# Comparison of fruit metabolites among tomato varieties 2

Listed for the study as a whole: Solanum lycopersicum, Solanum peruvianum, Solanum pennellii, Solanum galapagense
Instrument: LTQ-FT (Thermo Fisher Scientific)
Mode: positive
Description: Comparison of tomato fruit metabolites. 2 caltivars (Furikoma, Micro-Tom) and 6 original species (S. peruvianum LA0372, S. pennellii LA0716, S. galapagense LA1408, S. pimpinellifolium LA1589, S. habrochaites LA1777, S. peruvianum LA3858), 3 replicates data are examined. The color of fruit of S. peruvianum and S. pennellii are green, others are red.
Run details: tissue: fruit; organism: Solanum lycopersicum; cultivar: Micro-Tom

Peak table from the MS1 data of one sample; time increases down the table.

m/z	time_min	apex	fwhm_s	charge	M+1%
378.019	51.60	5.3e3	29	-	-
381.037	51.63	2.8e4	18	-	-
309.999	51.63	2.1e4	25	-	-
780.575	51.63	1.1e4	29	-	-
541.619	51.63	1.0e4	29	-	-
610.305	51.63	8.1e3	39	-	-
541.293	51.63	5.2e3	12	-	-
758.602	51.63	4.9e3	16	-	-
788.613	51.72	1.2e4	73	-	-
415.199	51.72	8.1e3	16	-	-
1132.750	51.75	7.8e3	13	-	-
782.589	51.75	7.5e3	11	-	-
249.206	51.84	1.4e4	61	-	-
778.561	51.84	1.2e4	20	-	-
378.020	51.84	8.4e3	46	-	-
540.629	51.84	4.4e3	14	-	-
1124.726	51.87	5.9e3	22	-	-
616.504	51.93	1.4e4	36	-	-
781.530	51.93	9.0e3	13	-	-
489.281	51.93	7.5e3	23	-	-
787.592	51.93	6.1e3	18	-	-
610.314	51.93	4.2e3	21	-	-
379.028	51.96	4.6e3	11	-	-
777.556	51.99	2.2e4	30	-	-
609.240	51.99	9.0e3	96	-	-
1140.618	51.99	5.1e3	12	-	-
615.501	52.02	3.8e4	30	-	-
780.539	52.02	2.6e4	68	1	38
939.610	52.02	1.9e4	16	-	-
553.598	52.02	1.3e4	57	-	-
266.233	52.02	1.3e4	39	-	-
780.575	52.02	1.1e4	43	1	76
810.939	52.02	9.5e3	11	-	-
307.996	52.02	6.1e3	25	-	-
308.001	52.05	2.5e4	69	-	-
309.998	52.05	2.2e4	12	-	-
956.635	52.08	3.1e4	20	1	42
818.917	52.11	1.1e4	23	-	-
742.544	52.13	8.9e3	16	-	-
249.206	52.16	1.4e4	35	-	-
610.297	52.16	1.2e4	16	-	-
546.280	52.16	8.9e3	7	-	-
540.604	52.19	1.4e4	27	-	-
818.417	52.19	1.4e4	16	-	-
541.618	52.19	1.3e4	39	-	-
810.437	52.19	1.1e4	142	-	-
378.040	52.25	4.5e4	34	-	-
540.448	52.28	9.6e3	39	-	-
1120.743	52.28	7.3e3	11	-	-
428.354	52.31	1.7e4	53	-	-
1036.637	52.31	1.3e4	23	-	-
379.035	52.34	1.4e4	66	-	-
781.527	52.34	5.3e3	16	-	-
376.023	52.40	8.2e3	18	-	-
758.555	52.43	1.0e4	32	-	-
540.957	52.43	5.8e3	12	-	-
781.542	52.46	1.1e4	11	-	-
311.996	52.49	8.9e3	12	-	-
609.312	52.52	7.8e3	96	-	-
1132.747	52.58	1.2e4	21	-	-
1140.621	52.58	9.9e3	30	-	-
783.558	52.58	9.7e3	43	-	-
810.939	52.58	7.3e3	19	-	-
540.605	52.61	1.2e4	25	-	-
611.277	52.61	7.2e3	21	-	-
1103.710	52.64	9.4e3	9	-	-
781.579	52.64	5.6e3	18	-	-
1139.661	52.66	7.4e4	265	1	69
377.038	52.66	1.4e4	39	-	-
783.547	52.66	7.8e3	41	-	-
1118.685	52.66	6.8e3	27	-	-
780.588	52.66	6.2e3	32	-	-
617.422	52.72	1.1e4	7	-	-
540.939	52.72	1.0e4	9	-	-
541.618	52.72	7.4e3	14	-	-
236.178	52.72	4.6e3	23	-	-
1126.695	52.75	1.2e4	21	-	-
415.449	52.75	8.9e3	30	-	-
1139.699	52.75	8.0e3	30	-	-
271.188	52.75	7.8e3	16	-	-
758.542	52.75	5.3e3	27	-	-
454.370	52.78	4.6e4	34	-	-
1062.648	52.78	2.5e4	37	1	60
382.030	52.78	1.7e4	76	-	-
454.363	52.78	1.0e4	25	-	-
379.044	52.78	8.3e3	66	-	-
811.402	52.78	6.8e3	23	-	-
599.412	52.81	1.5e4	16	-	-
381.032	52.81	7.2e3	46	-	-
570.828	52.87	1.2e4	23	-	-
455.372	52.93	1.5e4	39	-	-
143.061	52.93	8.7e3	18	-	-
1064.654	52.93	7.9e3	27	-	-
1101.661	52.93	6.2e3	37	-	-
309.998	52.96	2.5e4	18	-	-
376.023	52.96	6.4e3	18	-	-
378.039	53.08	4.6e4	27	-	-
502.354	53.08	2.1e4	41	-	-
382.030	53.11	1.4e4	18	-	-
1123.721	53.11	1.2e4	130	1	54
